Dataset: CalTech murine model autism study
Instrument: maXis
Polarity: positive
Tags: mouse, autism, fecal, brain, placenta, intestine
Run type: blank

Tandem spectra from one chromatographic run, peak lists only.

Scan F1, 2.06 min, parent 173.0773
173.078: 100%
150.015: 47%
149.941: 28%
102.970: 13%
152.096: 11%
100.993: 11%
120.960: 8%
159.992: 8%
84.957: 7%
131.966: 6%
146.014: 6%
131.061: 6%
122.019: 5%

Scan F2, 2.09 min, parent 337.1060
337.104: 100%
210.154: 13%
205.979: 12%
293.070: 11%
312.061: 11%
335.285: 10%
255.035: 9%
290.989: 9%
177.166: 7%
296.989: 7%
325.953: 7%
335.228: 7%
248.997: 7%
290.021: 7%
269.905: 6%
309.050: 6%
312.861: 6%
226.898: 4%

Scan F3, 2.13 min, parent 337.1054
337.106: 100%
265.064: 10%
319.280: 9%
139.020: 9%
272.840: 9%
130.970: 8%
262.970: 8%
148.120: 8%
216.992: 7%
159.983: 6%
172.938: 6%
179.027: 6%
219.974: 6%
302.957: 6%
212.245: 6%
225.068: 6%
290.950: 6%
269.053: 6%
320.097: 6%
212.007: 6%
331.195: 6%
314.839: 5%
265.163: 5%
142.884: 5%
279.075: 4%
303.015: 4%
330.781: 4%
334.412: 4%

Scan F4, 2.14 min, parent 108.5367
96.009: 100%
95.012: 58%
77.996: 25%
87.054: 22%

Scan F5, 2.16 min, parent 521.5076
507.495: 100%
498.498: 51%
519.005: 26%
516.512: 21%
507.999: 19%
360.866: 18%
510.002: 17%
363.091: 17%
482.482: 17%
376.012: 14%
388.478: 14%
238.958: 14%
255.038: 14%
404.912: 14%
249.005: 13%
398.889: 12%
464.096: 12%
79.022: 11%
396.487: 11%
134.987: 11%
370.979: 11%
453.817: 11%
498.756: 11%
492.839: 10%
218.922: 10%
405.842: 10%
80.948: 10%
499.011: 10%

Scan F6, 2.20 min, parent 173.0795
173.077: 100%
150.014: 76%
168.948: 13%
84.960: 11%
149.942: 11%
160.074: 11%
104.008: 10%
155.110: 10%
168.034: 10%
165.007: 9%
107.951: 8%
125.984: 6%
156.073: 6%
152.183: 4%

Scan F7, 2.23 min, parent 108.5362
96.007: 100%
77.001: 41%
77.999: 40%
95.015: 38%
106.033: 37%
86.006: 30%

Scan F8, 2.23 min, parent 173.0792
173.078: 100%
150.015: 54%
149.940: 19%
154.940: 12%
128.990: 10%
148.975: 10%
168.029: 9%
84.957: 8%
155.999: 8%
155.962: 7%
156.965: 6%
132.000: 5%

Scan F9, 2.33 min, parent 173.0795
150.014: 100%
173.078: 96%
149.940: 20%
132.003: 17%
122.023: 12%
84.959: 11%
152.028: 11%
169.982: 9%
104.006: 8%
148.025: 7%

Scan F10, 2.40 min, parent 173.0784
173.079: 100%
150.017: 37%
149.944: 18%
130.010: 11%
131.933: 11%
133.007: 10%
95.088: 8%
167.016: 7%
142.967: 6%
104.010: 5%
165.001: 4%

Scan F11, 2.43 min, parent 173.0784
173.079: 100%
150.014: 49%
132.004: 32%
84.957: 25%
155.062: 18%
148.050: 11%
150.940: 9%
165.005: 9%
168.996: 9%
143.997: 8%
146.997: 7%
133.003: 5%

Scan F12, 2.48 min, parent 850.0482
807.997: 100%
850.053: 82%
809.012: 23%
543.954: 16%
675.976: 13%
245.935: 11%
113.021: 8%
807.870: 7%
368.972: 6%
808.830: 6%
563.976: 5%
474.255: 5%
441.989: 5%
779.826: 5%
541.846: 4%
548.941: 4%
800.977: 4%
236.962: 4%
333.925: 4%
516.937: 4%
672.974: 4%
407.150: 4%
451.958: 4%
175.987: 4%
284.006: 4%
285.028: 4%
452.918: 4%
465.012: 4%

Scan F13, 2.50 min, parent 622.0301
622.028: 100%
540.015: 11%
285.953: 4%
477.990: 4%
245.933: 3%
455.990: 3%
539.968: 2%
269.942: 2%
274.943: 2%
559.472: 2%
243.939: 2%
415.952: 2%
352.953: 2%
475.999: 2%
268.925: 2%
308.941: 2%
558.972: 2%
247.930: 2%
393.960: 2%
183.980: 2%
291.936: 2%
597.439: 2%
441.122: 2%
76.945: 2%
265.931: 2%
411.992: 2%
311.922: 2%
308.120: 1%

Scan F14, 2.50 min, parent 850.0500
807.995: 100%
850.046: 41%
808.999: 25%
675.978: 8%
299.931: 5%
245.941: 5%
809.998: 4%
525.799: 4%
136.037: 4%
695.997: 4%
563.966: 4%
808.524: 4%
378.266: 3%
392.835: 3%
462.004: 3%
748.884: 3%
236.961: 3%
248.907: 3%
319.933: 3%
362.958: 3%
388.979: 3%
658.013: 3%
185.945: 3%
276.022: 3%
359.928: 3%
411.939: 3%
694.020: 3%

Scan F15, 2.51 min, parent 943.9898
943.987: 100%
527.922: 11%
454.835: 10%
789.878: 10%
283.982: 9%
340.950: 8%
788.342: 7%
831.392: 7%
424.970: 7%
731.295: 6%
879.926: 6%
492.297: 6%
553.241: 6%
586.748: 6%
675.049: 6%
513.042: 6%
599.223: 6%
692.839: 6%
810.847: 6%
746.729: 5%
809.713: 5%
442.494: 5%
458.898: 5%
746.835: 5%
427.113: 5%
621.066: 5%
507.943: 4%
648.790: 4%

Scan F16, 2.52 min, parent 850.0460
808.003: 100%
850.047: 42%
809.000: 19%
675.988: 13%
807.914: 8%
655.960: 5%
317.942: 4%
318.909: 4%
341.974: 4%
461.000: 4%
215.967: 3%
760.673: 3%
687.012: 3%
716.281: 3%
536.532: 3%
801.579: 3%
209.963: 3%
491.958: 3%
627.388: 3%

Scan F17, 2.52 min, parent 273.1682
273.165: 100%
233.057: 11%
178.992: 10%
250.983: 9%
254.954: 9%
236.966: 8%
251.937: 8%
189.168: 7%
158.966: 6%
173.154: 6%
229.998: 6%
232.969: 3%

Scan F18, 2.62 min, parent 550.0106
527.000: 100%
527.490: 41%
526.964: 26%
133.968: 23%
527.457: 20%
365.758: 19%
395.480: 18%
510.725: 17%
247.940: 17%
498.489: 16%
526.532: 16%
337.216: 16%
452.923: 16%
175.989: 15%
441.814: 15%
519.040: 15%
539.507: 15%
297.968: 14%
492.278: 14%
276.962: 14%
538.460: 14%
115.956: 13%
373.309: 13%
442.106: 13%
382.949: 13%
538.498: 13%
159.069: 12%
209.123: 12%

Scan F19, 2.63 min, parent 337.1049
337.110: 100%
255.038: 16%
296.138: 13%
145.022: 11%
212.897: 8%
278.098: 8%
175.031: 7%
314.046: 7%
324.043: 7%
315.182: 7%
307.952: 6%
317.074: 6%
280.897: 6%
242.966: 6%
331.188: 4%

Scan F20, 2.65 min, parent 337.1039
337.108: 100%
329.174: 13%
201.954: 11%
223.030: 11%
319.272: 11%
318.957: 11%
147.119: 9%
288.747: 9%
209.038: 8%
247.015: 8%
263.832: 8%
266.970: 8%
302.017: 8%
165.037: 7%
302.162: 7%
171.122: 6%
294.081: 6%
335.161: 6%
259.002: 5%
266.869: 5%

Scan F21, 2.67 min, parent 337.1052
337.105: 100%
314.925: 9%
275.754: 8%
319.286: 8%
315.224: 6%
321.189: 6%
221.119: 6%
307.031: 6%
253.980: 5%
319.311: 5%
221.037: 5%
231.046: 4%
262.993: 4%
298.948: 4%
216.044: 4%
237.889: 4%
276.124: 4%
312.931: 4%
80.946: 4%
266.945: 4%
334.891: 3%
331.211: 3%
228.995: 2%
243.819: 2%
244.987: 2%

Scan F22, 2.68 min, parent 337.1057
337.106: 100%
258.043: 10%
312.026: 9%
153.002: 9%
212.045: 9%
311.039: 9%
151.998: 8%
241.031: 8%
313.201: 8%
274.965: 7%
331.112: 7%
206.857: 7%
279.158: 7%
307.923: 7%
250.942: 6%
240.928: 6%
312.941: 6%
314.228: 6%
268.114: 5%
331.225: 5%
285.000: 5%
247.004: 4%
244.955: 4%

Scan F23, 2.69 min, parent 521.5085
507.495: 100%
498.495: 85%
507.998: 34%
519.006: 30%
498.996: 21%
498.395: 21%
435.447: 19%
509.999: 17%
499.044: 16%
451.489: 15%
413.921: 14%
437.513: 14%
198.983: 12%
297.244: 12%
229.075: 12%
279.227: 12%
456.840: 12%
255.899: 11%
492.954: 11%
189.088: 10%
207.013: 10%
348.870: 10%
426.030: 10%
321.003: 10%
352.979: 10%
394.921: 10%
395.989: 9%
453.956: 9%

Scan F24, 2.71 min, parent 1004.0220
943.991: 100%
944.997: 17%
519.014: 15%
535.704: 12%
921.998: 12%
366.423: 11%
431.877: 11%
470.706: 10%
524.753: 10%
788.928: 9%
173.090: 9%
902.000: 9%
618.736: 9%
491.654: 8%
491.388: 8%
245.076: 8%
376.933: 8%
500.538: 8%
668.909: 8%
829.850: 8%
650.868: 7%
397.920: 7%
610.049: 7%
610.860: 7%
768.914: 7%
946.375: 7%
946.956: 7%
1001.922: 7%

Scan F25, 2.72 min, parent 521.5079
498.487: 100%
507.497: 83%
498.985: 50%
342.953: 20%
507.981: 17%
485.124: 17%
95.008: 16%
393.916: 15%
433.090: 14%
479.488: 14%
422.930: 14%
487.861: 14%
510.010: 14%
500.365: 13%
245.946: 12%
318.016: 12%
326.799: 12%
518.341: 12%
337.103: 12%
292.858: 11%
411.981: 11%
484.137: 11%
208.975: 10%
229.925: 10%
314.900: 10%
370.940: 10%
388.893: 10%
399.207: 9%

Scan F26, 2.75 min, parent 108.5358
87.002: 100%
105.019: 40%
95.012: 37%
96.010: 29%

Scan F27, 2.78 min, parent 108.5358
96.008: 100%
87.006: 65%
86.008: 42%
104.037: 22%

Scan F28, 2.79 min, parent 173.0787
173.080: 100%
150.015: 70%
122.019: 11%
132.934: 10%
162.073: 9%
143.998: 9%
85.027: 8%
147.049: 6%
151.016: 6%
81.071: 6%
131.999: 6%
149.938: 6%
151.943: 6%
102.970: 5%
84.961: 4%

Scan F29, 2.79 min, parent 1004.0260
943.987: 100%
945.002: 29%
922.030: 19%
326.930: 16%
586.949: 14%
560.868: 14%
894.982: 14%
84.079: 12%
869.701: 11%
714.031: 11%
910.955: 10%
618.869: 10%
651.339: 10%
946.895: 10%
647.715: 9%
839.881: 9%
88.072: 9%
316.914: 9%
476.461: 9%
600.716: 9%
802.773: 9%
720.878: 8%
753.817: 8%
486.466: 7%
512.734: 7%
605.823: 7%
814.070: 7%
906.727: 7%

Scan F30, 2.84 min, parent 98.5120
87.003: 100%
96.010: 93%
88.861: 41%
88.021: 31%

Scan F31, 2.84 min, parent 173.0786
150.016: 100%
173.079: 48%
158.037: 18%
120.987: 14%
149.946: 13%
149.066: 11%
131.925: 10%
151.011: 9%
151.978: 8%
107.952: 8%
122.018: 8%
157.971: 8%
132.004: 8%
148.968: 8%
154.036: 8%
146.996: 7%
167.967: 6%
104.011: 5%
149.917: 5%
133.959: 5%
123.987: 5%

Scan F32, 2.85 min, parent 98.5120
87.005: 100%
96.011: 49%
92.871: 32%
79.018: 20%
95.014: 20%

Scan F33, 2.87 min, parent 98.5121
96.009: 100%
87.004: 55%
93.043: 25%
88.024: 23%
97.011: 20%

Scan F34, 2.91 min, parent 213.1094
213.110: 100%
143.999: 22%
84.962: 19%
149.941: 12%
125.981: 10%
129.052: 9%
195.123: 9%
83.045: 9%
167.949: 9%
79.053: 8%
131.092: 6%
178.993: 6%
170.930: 5%

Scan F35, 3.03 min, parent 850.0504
808.001: 100%
850.048: 39%
809.006: 21%
807.879: 8%
299.928: 5%
543.963: 5%
655.974: 5%
288.002: 5%
675.965: 5%
431.948: 5%
810.015: 4%
471.948: 4%
693.990: 4%
744.290: 4%
790.968: 3%
807.735: 3%
134.998: 3%
442.955: 3%
726.846: 3%
547.188: 3%
624.240: 3%
643.773: 3%
208.958: 3%

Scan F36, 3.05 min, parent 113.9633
90.948: 100%
113.964: 69%
84.958: 29%
108.961: 29%

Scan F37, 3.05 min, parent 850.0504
807.999: 100%
850.050: 32%
808.995: 16%
675.984: 10%
543.960: 9%
655.989: 6%
245.940: 6%
563.974: 6%
319.908: 4%
244.925: 4%
632.798: 4%
808.077: 4%
567.051: 4%
714.907: 3%
451.954: 3%
337.942: 3%
141.020: 3%
389.209: 3%
411.943: 3%
564.970: 3%

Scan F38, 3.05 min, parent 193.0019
168.952: 100%
147.030: 86%
118.954: 81%
169.977: 76%
135.049: 65%
164.054: 65%
172.040: 62%
186.952: 51%
140.983: 49%
188.972: 46%
168.995: 30%

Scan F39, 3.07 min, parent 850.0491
808.002: 100%
850.048: 38%
675.979: 6%
809.010: 6%
523.954: 4%
471.960: 4%
254.965: 4%
183.957: 4%
808.896: 3%

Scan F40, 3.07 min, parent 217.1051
217.106: 100%
119.001: 22%
149.012: 15%
202.098: 15%
148.006: 14%
133.928: 13%
84.953: 12%
121.069: 12%
166.002: 11%
183.098: 11%
118.935: 10%
163.178: 10%
177.054: 10%
135.007: 10%
157.009: 10%
196.003: 10%
215.015: 9%
183.022: 8%

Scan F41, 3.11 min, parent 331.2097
331.210: 100%
149.060: 18%
329.194: 16%
225.880: 7%
290.932: 6%
329.154: 6%
255.949: 6%
284.933: 5%
245.102: 5%
302.946: 4%
313.203: 4%
231.117: 4%
251.999: 4%
149.026: 4%
105.029: 4%
279.033: 4%
225.216: 3%
329.092: 3%
131.929: 3%
328.666: 2%

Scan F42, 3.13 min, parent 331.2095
331.209: 100%
149.060: 29%
329.189: 18%
265.958: 15%
150.065: 10%
261.033: 10%
188.923: 9%
240.017: 9%
266.922: 9%
229.008: 8%
270.954: 8%
280.016: 8%
286.951: 8%
154.994: 8%
211.067: 8%
268.151: 8%
277.099: 7%
288.966: 7%
209.038: 7%
302.953: 7%
279.224: 6%
317.314: 6%
222.054: 6%
294.912: 6%
315.134: 6%
303.177: 5%
284.936: 4%

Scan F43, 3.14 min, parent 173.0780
173.080: 100%
150.018: 51%
132.000: 17%
149.051: 9%
155.104: 9%
91.055: 9%
167.951: 8%
143.983: 7%
147.947: 7%
120.979: 7%
148.980: 7%
84.961: 7%
151.020: 6%
157.973: 6%
168.948: 6%
162.006: 6%
149.940: 4%
138.990: 4%

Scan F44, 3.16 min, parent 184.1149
159.969: 100%
161.102: 88%
141.959: 80%
184.115: 64%
97.970: 38%
131.977: 28%
142.960: 23%
177.983: 23%
161.961: 22%
133.954: 15%
77.005: 13%
118.939: 13%
174.076: 12%
137.968: 12%
128.038: 10%
144.991: 10%
156.986: 10%
145.104: 10%
93.039: 9%
127.093: 9%
116.969: 8%
134.972: 8%
113.967: 6%
98.969: 6%
160.085: 5%

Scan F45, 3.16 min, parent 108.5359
87.004: 100%
105.018: 88%
96.013: 66%
99.012: 44%

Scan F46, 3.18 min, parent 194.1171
194.120: 100%
135.042: 17%
184.995: 11%
157.965: 9%
106.025: 8%
142.980: 7%
154.134: 7%
159.122: 7%
183.025: 6%
118.033: 5%

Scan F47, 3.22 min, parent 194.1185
194.120: 100%
135.044: 24%
182.035: 20%
153.829: 17%
172.053: 14%
121.000: 12%
165.010: 12%
176.033: 11%
98.975: 11%
177.114: 11%
110.977: 10%
128.980: 10%
134.995: 9%
152.932: 9%
147.029: 7%
169.960: 7%
107.070: 5%

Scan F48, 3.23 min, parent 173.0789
173.078: 100%
150.015: 73%
122.019: 25%
132.005: 24%
149.939: 23%
130.878: 12%
95.011: 11%
155.073: 10%
161.055: 10%
126.984: 9%
131.012: 9%
169.948: 9%
119.004: 8%
165.802: 8%
151.023: 8%
153.981: 8%
155.107: 8%
132.885: 7%
167.953: 7%
119.949: 5%

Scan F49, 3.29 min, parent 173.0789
173.079: 100%
150.014: 47%
149.939: 16%
170.035: 9%
143.996: 6%
132.000: 6%
122.014: 6%
132.081: 6%
82.021: 5%
139.025: 5%
100.991: 5%
131.928: 5%
165.005: 4%
162.013: 4%
127.107: 4%
132.889: 3%
126.995: 3%
143.049: 2%

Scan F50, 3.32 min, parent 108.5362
96.010: 100%
87.007: 43%
99.001: 22%
96.092: 12%

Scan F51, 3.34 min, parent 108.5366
96.010: 100%
85.985: 64%
98.011: 44%
86.001: 42%
